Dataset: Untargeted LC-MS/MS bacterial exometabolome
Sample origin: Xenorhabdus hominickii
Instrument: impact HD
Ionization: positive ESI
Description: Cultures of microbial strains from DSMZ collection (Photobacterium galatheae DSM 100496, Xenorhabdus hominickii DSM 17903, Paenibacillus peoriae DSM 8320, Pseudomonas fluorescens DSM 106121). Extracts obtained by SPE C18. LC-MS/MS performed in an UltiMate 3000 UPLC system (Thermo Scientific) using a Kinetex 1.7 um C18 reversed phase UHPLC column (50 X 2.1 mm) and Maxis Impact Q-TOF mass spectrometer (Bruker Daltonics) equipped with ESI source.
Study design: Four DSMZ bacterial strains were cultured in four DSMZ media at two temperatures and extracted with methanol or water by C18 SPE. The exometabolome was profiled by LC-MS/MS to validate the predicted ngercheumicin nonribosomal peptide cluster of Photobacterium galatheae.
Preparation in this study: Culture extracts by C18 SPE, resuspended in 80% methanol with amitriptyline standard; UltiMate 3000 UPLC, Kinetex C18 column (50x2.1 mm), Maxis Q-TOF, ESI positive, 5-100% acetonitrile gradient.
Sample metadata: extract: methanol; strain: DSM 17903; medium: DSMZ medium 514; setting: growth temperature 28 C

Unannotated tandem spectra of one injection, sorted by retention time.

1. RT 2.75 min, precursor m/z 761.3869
(449.1965,100)
(318.1289,80)
(171.0446,47)
(630.3248,35)
(242.1279,33)
(761.3872,29)
(450.1992,28)
(279.1159,18)
(313.1717,16)
(290.1322,15)
(319.1320,14)
(631.3292,14)
(120.0403,13)
(285.1736,13)

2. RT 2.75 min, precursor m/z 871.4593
(683.3751,100)
(318.1146,91)
(871.4596,78)
(189.0577,66)
(513.2629,63)
(701.3505,52)
(684.3784,50)
(655.3773,47)
(171.0444,46)
(570.2876,44)
(426.2634,43)
(400.1739,41)
(485.2685,41)
(399.1791,39)

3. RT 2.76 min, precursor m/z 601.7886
(508.7530,100)
(414.2256,55)
(509.2542,54)
(171.0442,42)
(159.0430,42)
(155.0475,42)
(286.0848,35)
(187.0427,26)
(509.7562,21)
(143.0453,18)
(431.2055,18)
(263.1189,18)
(86.0119,18)
(141.0298,17)

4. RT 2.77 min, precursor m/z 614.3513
(189.0582,100)
(313.1713,62)
(398.2665,39)
(327.1882,32)
(157.0635,30)
(426.2634,26)
(129.0636,22)
(225.1354,20)
(256.1449,19)
(299.1911,17)
(285.1740,15)
(197.1373,14)
(324.2136,12)
(214.0928,12)

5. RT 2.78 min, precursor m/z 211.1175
(211.1178,100)
(138.0909,94)
(70.0126,75)
(154.0393,64)
(114.0490,48)
(98.0148,45)
(183.1194,37)
(71.9924,18)
(195.0651,15)
(185.0399,13)
(86.0484,13)
(166.0892,9)
(127.0470,9)
(110.0173,9)

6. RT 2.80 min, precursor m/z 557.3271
(313.1709,100)
(132.0273,98)
(157.0633,95)
(129.0634,80)
(398.2658,57)
(327.1879,47)
(225.1356,41)
(197.1371,38)
(256.1446,38)
(299.1908,32)
(86.0482,30)
(285.1740,26)
(214.0934,24)
(426.2636,24)

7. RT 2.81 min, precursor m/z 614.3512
(189.0580,100)
(313.1707,43)
(398.2663,28)
(327.1890,25)
(157.0633,24)
(129.0636,24)
(171.0446,23)
(155.0483,16)
(426.2632,16)
(120.0405,16)
(86.0123,15)
(256.1439,15)
(299.1915,14)
(225.1353,13)

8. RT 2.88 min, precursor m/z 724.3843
(496.7586,100)
(428.2422,70)
(497.2603,60)
(343.1480,59)
(612.3101,43)
(456.2390,42)
(724.3846,40)
(143.0819,32)
(171.0814,21)
(286.1211,21)
(555.2852,21)
(429.2446,20)
(497.7596,20)
(411.7193,17)

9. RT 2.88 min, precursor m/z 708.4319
(397.2347,100)
(213.0973,90)
(496.3089,87)
(298.1595,61)
(497.3123,26)
(398.2373,22)
(197.1002,20)
(468.3129,18)
(296.1793,18)
(708.4282,16)
(369.2381,16)
(199.0793,16)
(478.2988,11)
(214.0995,11)

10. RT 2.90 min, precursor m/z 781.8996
(571.2706,100)
(543.2742,86)
(458.1824,72)
(496.7570,66)
(781.9011,63)
(286.1222,50)
(612.3101,50)
(401.1580,39)
(497.2581,39)
(572.2734,32)
(525.2635,27)
(258.1244,26)
(553.2618,26)
(555.2888,26)

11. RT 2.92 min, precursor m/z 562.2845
(171.0449,100)
(318.1299,86)
(284.1422,78)
(403.2253,56)
(132.0272,51)
(120.0404,46)
(256.1451,41)
(261.1035,38)
(233.1051,28)
(86.0485,24)
(431.2218,24)
(415.2105,23)
(86.0117,22)
(562.2840,21)

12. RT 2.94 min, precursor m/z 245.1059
(154.0389,100)
(120.0403,85)
(98.0157,23)
(153.0302,18)
(172.0802,17)
(70.0135,16)
(103.0105,11)
(245.1061,10)
(155.0433,8)
(217.1079,8)
(121.0430,8)
(111.9826,7)
(148.0414,4)
(137.0328,4)

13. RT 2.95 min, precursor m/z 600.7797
(173.0611,100)
(541.2231,32)
(171.0452,26)
(177.0714,15)
(284.1432,14)
(460.2498,13)
(263.1190,12)
(417.2041,12)
(256.1441,11)
(188.0745,11)
(120.0402,10)
(513.2286,10)
(488.2454,9)
(371.1436,9)

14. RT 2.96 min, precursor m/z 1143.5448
(1143.5452,100)
(713.3141,29)
(541.2227,22)
(656.2902,19)
(714.3167,9)
(729.3091,7)
(971.4562,7)
(939.4517,6)
(657.2956,5)
(543.2339,4)
(542.2227,4)
(171.0453,3)
(972.4582,3)
(488.2426,3)

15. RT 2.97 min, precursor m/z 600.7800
(173.0606,100)
(433.2007,62)
(263.1187,55)
(171.0445,34)
(541.2233,33)
(189.0587,27)
(70.0126,21)
(320.1450,21)
(155.0472,20)
(417.2045,20)
(120.0404,18)
(256.1447,16)
(284.1415,15)
(86.0482,13)

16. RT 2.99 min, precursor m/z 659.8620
(574.8063,100)
(575.3087,71)
(171.0449,36)
(575.8074,25)
(173.0607,24)
(143.0823,18)
(284.1432,16)
(143.0457,14)
(116.0288,10)
(399.1788,10)
(488.7601,10)
(86.0118,10)
(537.2977,9)
(256.1442,8)

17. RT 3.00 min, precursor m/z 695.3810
(610.3265,100)
(610.8273,77)
(611.3272,37)
(171.0445,35)
(244.1066,28)
(187.0790,27)
(143.0816,24)
(284.1432,17)
(256.1427,15)
(155.0471,14)
(86.0481,13)
(143.0449,12)
(399.1790,12)
(695.3851,11)

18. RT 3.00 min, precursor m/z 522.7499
(261.1027,100)
(233.1051,72)
(217.1080,62)
(245.1060,59)
(263.1184,55)
(136.0382,50)
(116.0295,49)
(120.0403,47)
(408.1830,43)
(360.1809,33)
(70.0129,24)
(212.0764,17)
(196.0327,15)
(262.1053,14)

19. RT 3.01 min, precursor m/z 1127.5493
(1127.5491,100)
(713.3105,40)
(541.2238,17)
(955.4578,13)
(714.3113,11)
(270.1274,8)
(956.4563,8)
(543.2414,8)
(189.0585,6)
(286.1236,6)
(171.0442,6)
(155.0470,5)
(173.0615,5)
(302.1335,5)

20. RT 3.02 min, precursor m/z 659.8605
(574.8063,100)
(575.3080,64)
(171.0450,44)
(143.0814,28)
(173.0611,26)
(575.8089,22)
(86.0120,16)
(284.1421,16)
(344.1683,16)
(86.0489,13)
(143.0453,13)
(116.0293,13)
(256.1455,12)
(488.7609,10)

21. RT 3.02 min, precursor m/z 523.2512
(217.1082,100)
(136.0381,85)
(233.1051,84)
(261.1027,72)
(120.0403,61)
(245.1060,57)
(263.1184,52)
(116.0290,49)
(70.0129,30)
(523.2524,22)
(408.1814,21)
(360.1807,17)
(196.0324,13)
(234.1085,13)

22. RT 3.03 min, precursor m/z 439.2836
(183.1193,100)
(211.1188,77)
(229.1306,21)
(86.0484,19)
(70.0130,19)
(116.0283,16)
(328.2080,14)
(326.1943,12)
(184.1232,12)
(212.1198,9)
(231.1471,9)
(324.2152,8)
(120.0391,5)
(110.0291,4)

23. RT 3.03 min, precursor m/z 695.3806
(610.3268,100)
(610.8272,70)
(171.0444,53)
(187.0793,40)
(611.3267,37)
(155.0471,31)
(143.0817,30)
(244.1070,27)
(284.1435,26)
(189.0581,23)
(173.0612,22)
(86.0485,21)
(229.1314,21)
(286.1219,20)

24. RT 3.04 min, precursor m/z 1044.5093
(1044.5101,100)
(718.3450,100)
(327.1521,43)
(719.3515,38)
(270.1261,36)
(171.0456,29)
(543.2506,29)
(1041.5159,25)
(690.3495,24)
(212.0771,24)
(173.0609,22)
(189.0574,21)
(244.1069,20)
(226.0928,19)

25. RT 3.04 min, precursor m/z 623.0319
(623.0321,100)
(540.0028,85)
(477.9838,34)
(558.0139,27)
(475.9880,18)
(393.9604,17)
(455.9799,13)
(413.9693,11)
(415.9633,10)
(541.0051,8)
(331.9391,8)
(351.9461,6)
(457.9759,6)
(353.9419,5)

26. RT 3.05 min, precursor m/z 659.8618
(574.8063,100)
(575.3085,62)
(171.0446,61)
(173.0598,43)
(143.0816,37)
(575.8094,32)
(86.0482,26)
(344.1679,22)
(86.0115,21)
(143.0451,19)
(120.0401,18)
(284.1411,18)
(116.0290,18)
(155.0466,15)

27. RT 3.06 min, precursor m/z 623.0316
(623.0322,100)
(540.0027,78)
(558.0142,29)
(477.9826,28)
(475.9878,16)
(393.9597,15)
(455.9810,13)
(413.9678,11)
(415.9641,10)
(541.0048,9)
(331.9391,8)
(351.9467,7)
(289.9270,4)
(457.9752,4)

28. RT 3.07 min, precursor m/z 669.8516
(399.2129,100)
(229.1307,71)
(189.0583,29)
(171.0449,29)
(155.0497,27)
(341.1675,27)
(120.0402,25)
(400.2190,24)
(286.1586,22)
(70.0125,22)
(173.0607,21)
(215.1149,19)
(244.1075,18)
(270.1258,17)

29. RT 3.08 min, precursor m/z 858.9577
(553.2965,100)
(858.9595,84)
(422.1957,61)
(525.3012,37)
(554.3010,30)
(337.1739,30)
(440.2074,26)
(355.1848,23)
(535.2846,22)
(169.1020,21)
(582.8036,19)
(365.1696,19)
(766.4313,18)
(383.1833,16)

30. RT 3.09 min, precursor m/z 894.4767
(553.2943,100)
(894.4759,92)
(422.1954,78)
(440.2042,35)
(525.3007,33)
(535.2864,32)
(355.1837,26)
(270.1264,21)
(254.1272,20)
(554.2981,20)
(383.1817,19)
(618.3262,19)
(337.1737,18)
(284.1074,17)

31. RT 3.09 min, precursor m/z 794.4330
(794.4355,100)
(396.2510,73)
(155.0476,64)
(424.2478,62)
(311.1559,43)
(254.1284,38)
(582.8078,21)
(70.0133,21)
(189.0585,20)
(169.1013,20)
(127.0473,20)
(339.2255,20)
(171.0446,19)
(425.2499,19)

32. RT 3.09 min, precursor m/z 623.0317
(623.0327,100)
(540.0028,80)
(477.9835,31)
(558.0152,29)
(475.9875,17)
(393.9607,15)
(455.9805,14)
(413.9677,12)
(415.9641,11)
(541.0049,9)
(331.9386,9)
(351.9474,7)
(289.9247,5)
(353.9405,4)

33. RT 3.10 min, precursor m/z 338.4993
(110.0291,100)
(136.0245,75)
(244.1435,75)
(204.0977,63)
(148.0261,54)
(129.0651,51)
(147.0777,42)
(70.0125,31)
(130.0480,23)
(84.0320,22)
(226.1306,22)
(217.1073,22)
(266.1413,20)
(120.0410,18)

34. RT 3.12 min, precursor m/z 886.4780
(553.2964,100)
(886.4789,86)
(422.1958,76)
(525.2974,33)
(554.2968,30)
(535.2850,30)
(337.1736,28)
(440.2071,27)
(355.1851,25)
(610.3286,18)
(365.1697,17)
(383.1831,17)
(610.8267,14)
(244.1071,13)

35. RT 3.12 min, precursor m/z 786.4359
(786.4372,100)
(396.2508,89)
(424.2470,69)
(311.1562,44)
(155.0477,38)
(213.0979,30)
(574.8077,27)
(254.1285,25)
(575.3083,23)
(425.2523,22)
(397.2536,17)
(226.1308,17)
(226.0937,17)
(438.2277,12)

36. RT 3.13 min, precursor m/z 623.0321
(623.0332,100)
(540.0035,80)
(477.9834,29)
(558.0147,27)
(393.9618,15)
(475.9879,14)
(455.9815,13)
(413.9674,10)
(415.9635,10)
(541.0055,8)
(331.9399,7)
(351.9456,4)
(289.9239,4)
(559.0163,4)

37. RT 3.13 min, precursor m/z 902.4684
(440.2441,100)
(229.1304,82)
(212.0764,37)
(350.1205,33)
(422.1954,27)
(441.2491,26)
(463.2116,22)
(902.4704,21)
(435.2153,19)
(120.0405,11)
(674.3106,11)
(423.1980,11)
(343.1805,10)
(173.0588,9)

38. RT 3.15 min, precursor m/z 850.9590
(422.1943,100)
(553.2955,66)
(850.9597,52)
(535.2836,34)
(337.1731,34)
(365.1711,26)
(525.2984,25)
(423.1975,23)
(440.2072,21)
(355.1848,19)
(169.1022,18)
(554.2968,16)
(582.8060,14)
(536.2876,14)

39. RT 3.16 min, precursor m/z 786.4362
(213.0977,100)
(786.4358,60)
(396.2502,57)
(424.2471,51)
(439.2163,31)
(226.0944,29)
(311.1545,28)
(227.0779,27)
(640.3669,26)
(86.0480,23)
(245.1067,22)
(155.0473,22)
(189.0589,21)
(574.8077,19)

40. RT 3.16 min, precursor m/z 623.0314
(623.0322,100)
(540.0036,80)
(477.9832,30)
(558.0140,27)
(475.9873,17)
(393.9595,15)
(455.9803,13)
(415.9618,12)
(413.9673,10)
(541.0054,9)
(331.9385,8)
(351.9457,7)
(289.9259,5)
(120.0400,4)

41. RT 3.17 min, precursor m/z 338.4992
(110.0287,100)
(244.1431,91)
(147.0780,41)
(129.0622,41)
(84.0324,28)
(266.1380,24)
(217.1068,24)
(70.0131,21)
(130.0482,20)
(173.0974,19)
(120.0400,18)
(184.0782,14)
(226.1030,14)
(226.1298,14)

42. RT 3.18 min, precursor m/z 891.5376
(326.1928,100)
(566.3276,97)
(453.2389,69)
(891.5364,67)
(538.3322,34)
(567.3300,34)
(422.1950,28)
(454.2398,17)
(327.1957,17)
(340.1477,17)
(229.1304,17)
(888.9669,13)
(425.2429,12)
(539.3337,12)

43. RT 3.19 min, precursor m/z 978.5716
(326.1927,100)
(653.3629,56)
(453.2383,31)
(654.3655,20)
(327.1967,19)
(978.5709,19)
(340.1476,17)
(635.3521,16)
(975.4901,15)
(650.2789,15)
(976.4858,12)
(636.3423,10)
(778.4540,10)
(540.2734,9)

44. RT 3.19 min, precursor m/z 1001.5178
(1001.5189,100)
(594.3240,32)
(365.2063,19)
(772.4092,12)
(595.3275,11)
(337.2105,10)
(230.0902,9)
(741.3959,7)
(773.4118,6)
(744.4079,6)
(270.1233,4)
(155.0480,4)
(341.1691,4)
(261.1017,3)

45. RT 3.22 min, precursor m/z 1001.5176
(1001.5199,100)
(594.3242,34)
(365.2058,16)
(772.4083,14)
(337.2103,11)
(595.3284,9)
(230.0888,8)
(773.4097,6)
(741.3927,6)
(744.4155,4)
(984.4948,4)
(155.0469,4)
(270.1264,4)
(233.1039,4)

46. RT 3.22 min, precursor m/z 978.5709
(326.1930,100)
(653.3632,55)
(453.2394,27)
(654.3657,21)
(340.1473,19)
(978.5700,18)
(327.1959,17)
(635.3510,16)
(778.4495,14)
(975.4906,14)
(636.3380,12)
(650.2792,11)
(226.0954,10)
(454.2415,9)

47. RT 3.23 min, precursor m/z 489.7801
(229.1309,100)
(340.1486,79)
(326.1929,79)
(173.0971,63)
(226.0936,44)
(453.2373,36)
(425.2400,21)
(327.1954,19)
(341.1509,15)
(70.0131,14)
(86.0483,14)
(201.0957,13)
(230.1351,12)
(116.0308,10)

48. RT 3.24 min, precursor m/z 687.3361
(229.1308,100)
(440.2432,21)
(217.0562,18)
(212.0767,16)
(534.2168,16)
(213.0976,12)
(230.1346,12)
(288.1015,10)
(647.3061,8)
(70.0129,7)
(441.2465,6)
(309.1291,6)
(535.2205,5)
(189.0579,5)

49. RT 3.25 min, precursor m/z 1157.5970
(1157.5969,100)
(718.3431,81)
(440.2433,53)
(229.1311,32)
(719.3472,30)
(605.2587,23)
(690.3499,20)
(441.2456,13)
(929.4412,12)
(212.0766,10)
(700.3337,10)
(534.2152,9)
(606.2627,8)
(691.3512,8)

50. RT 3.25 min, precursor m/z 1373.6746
(934.4228,100)
(440.2434,92)
(1373.6732,87)
(935.4249,41)
(229.1309,35)
(821.3394,23)
(441.2455,22)
(916.4151,20)
(936.4238,15)
(1145.5248,15)
(534.2168,14)
(212.0756,13)
(553.3318,12)
(906.4258,11)

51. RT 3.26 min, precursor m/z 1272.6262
(440.2427,100)
(833.3733,43)
(229.1302,31)
(1272.6240,30)
(441.2458,23)
(834.3779,19)
(212.0761,13)
(720.2875,11)
(534.2181,10)
(815.3630,8)
(647.3032,7)
(805.3817,6)
(553.3345,6)
(1086.5568,6)

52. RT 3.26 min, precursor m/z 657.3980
(360.1798,100)
(263.1189,46)
(361.1833,24)
(199.1162,14)
(229.1299,9)
(264.1227,7)
(655.7861,7)
(171.1177,6)
(70.0131,6)
(197.1001,5)
(159.0431,5)
(459.2564,5)
(120.0411,4)
(562.7513,4)

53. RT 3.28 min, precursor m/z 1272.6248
(440.2429,100)
(833.3719,45)
(229.1305,34)
(1272.6227,33)
(441.2467,24)
(834.3771,15)
(212.0774,14)
(534.2145,13)
(720.2897,12)
(471.2038,11)
(815.3613,9)
(1044.4678,7)
(1086.5564,7)
(805.3801,6)

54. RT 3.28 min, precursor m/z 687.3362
(213.0975,100)
(229.1301,39)
(312.1759,19)
(633.8584,16)
(214.1009,14)
(634.3610,10)
(440.2435,9)
(183.1196,9)
(211.1178,9)
(197.1008,9)
(217.0570,7)
(116.0298,6)
(70.0129,6)
(534.2183,6)

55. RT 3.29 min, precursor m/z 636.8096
(229.1301,100)
(534.2193,28)
(212.0769,22)
(440.2412,18)
(159.0437,15)
(167.0490,13)
(230.1325,11)
(70.0132,11)
(120.0395,9)
(185.0619,8)
(535.2203,8)
(86.0486,8)
(309.1288,6)
(136.0382,6)

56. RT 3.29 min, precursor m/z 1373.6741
(440.2418,100)
(934.4227,95)
(1373.6769,76)
(229.1297,39)
(935.4321,35)
(821.3375,29)
(936.4268,20)
(441.2482,19)
(212.0763,18)
(534.2174,18)
(270.1252,17)
(1145.5209,17)
(916.4052,17)
(917.4153,15)

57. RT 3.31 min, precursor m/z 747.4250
(213.0976,100)
(633.8592,28)
(634.3598,20)
(200.1116,18)
(214.1011,13)
(634.8606,10)
(228.1100,6)
(116.0297,4)
(312.1771,3)
(527.7962,3)
(70.0134,3)
(635.3623,3)
(201.1135,3)
(86.0485,3)

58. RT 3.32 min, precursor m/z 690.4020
(213.0975,100)
(633.8578,18)
(634.3593,12)
(214.1010,11)
(211.1177,10)
(183.1195,8)
(229.1311,7)
(690.4031,6)
(70.0125,6)
(116.0292,5)
(634.8633,5)
(312.1755,4)
(197.1008,3)
(638.3530,2)

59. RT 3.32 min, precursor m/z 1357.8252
(1145.7070,100)
(1357.8228,79)
(1146.7080,60)
(751.4387,24)
(1147.7135,22)
(1046.6353,19)
(1047.6428,11)
(752.4406,11)
(213.0969,11)
(607.3807,9)
(1148.7150,9)
(650.3873,8)
(638.3530,7)
(947.5677,7)

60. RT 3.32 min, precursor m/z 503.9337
(200.1122,100)
(155.0837,38)
(213.0973,36)
(70.0130,26)
(141.0659,22)
(86.0480,22)
(183.0834,20)
(183.1192,15)
(201.1027,12)
(228.1096,10)
(499.7661,9)
(263.1197,8)
(116.0311,8)
(229.0964,8)
